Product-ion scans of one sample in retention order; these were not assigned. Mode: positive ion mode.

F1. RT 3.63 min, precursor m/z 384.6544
mz = 207.0592 255.9409 297.0499 299.1914 331.1263 331.2200 340.1346 355.1237 363.1075 363.1476 367.2590 375.6601 379.8369 384.6557
Abundance = 8 8 7 7 7 13 7 9 6 18 8 8 8 100

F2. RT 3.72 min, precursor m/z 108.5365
mz = 81.0695 87.0044 95.0135 96.0083
Abundance = 18 53 24 100

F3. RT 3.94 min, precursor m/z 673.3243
mz = 145.1002 161.0976 243.1004 252.1992 325.2097 326.2171 349.2056 393.2397 413.2735 429.2096 447.2907 465.2986 533.2421 534.2438
Abundance = 21 19 64 24 42 21 20 30 20 20 22 54 100 33

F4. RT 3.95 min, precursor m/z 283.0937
mz = 162.1039 201.0548 201.1654 213.0369 219.0593 221.0687 236.9693 239.1164 258.9942 263.2340 269.0328 283.0901
Abundance = 9 7 9 8 9 9 10 5 12 7 7 100

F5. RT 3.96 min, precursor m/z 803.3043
mz = 243.0992 283.0945 284.0967 301.1032 543.2023 544.1982
Abundance = 6 100 11 32 24 6

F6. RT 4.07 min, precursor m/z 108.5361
mz = 86.0039 87.0047 87.0797 96.0100 99.0101 105.0113
Abundance = 51 100 15 30 26 18

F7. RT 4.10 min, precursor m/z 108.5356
mz = 86.5058 87.0042 96.0090 97.5141 98.5128
Abundance = 8 8 11 10 100

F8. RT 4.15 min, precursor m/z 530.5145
mz = 163.0404 174.0261 203.1067 207.1129 277.0948 282.0027 314.8891 338.9499 388.8644 395.9875 483.2262 498.5168 500.8496 520.0156
Abundance = 64 95 87 95 67 67 67 100 74 69 74 77 74 67

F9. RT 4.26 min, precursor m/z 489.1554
mz = 159.0966 175.0392 189.0166 197.9826 213.0566 239.0768 241.0905 243.1062 267.0994 285.1123 446.9978 455.1458 475.2421 487.2159
Abundance = 19 91 25 18 30 19 24 33 27 100 23 25 21 22

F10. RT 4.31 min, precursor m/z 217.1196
mz = 135.0084 160.9989 163.9073 167.0226 177.1140 191.0076 192.9531 203.0313 215.0155
Abundance = 38 97 75 66 59 34 100 88 66

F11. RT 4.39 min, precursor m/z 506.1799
mz = 123.0802 175.0397 189.0556 191.0305 201.0556 213.0571 241.0840 243.0995 267.0996 268.1054 285.1112 286.1148 401.0964 453.0785
Abundance = 6 19 10 5 9 6 22 24 20 8 100 12 6 5

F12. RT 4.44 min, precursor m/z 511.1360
mz = 120.1412 187.0419 227.0392 244.1036 251.0672 285.1101 286.1211 287.1150 307.0856 308.0976 439.0798 457.1569 491.1609 511.1338
Abundance = 2 2 3 3 11 4 3 2 4 3 2 3 2 100

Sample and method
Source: Citrus sinensis
Acquired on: maXis 4G
Preparation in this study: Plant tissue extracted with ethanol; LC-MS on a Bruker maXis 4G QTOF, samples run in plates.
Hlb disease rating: 3
Strain: Ruby Red
Material: Roots
Health: Sick
Genotype: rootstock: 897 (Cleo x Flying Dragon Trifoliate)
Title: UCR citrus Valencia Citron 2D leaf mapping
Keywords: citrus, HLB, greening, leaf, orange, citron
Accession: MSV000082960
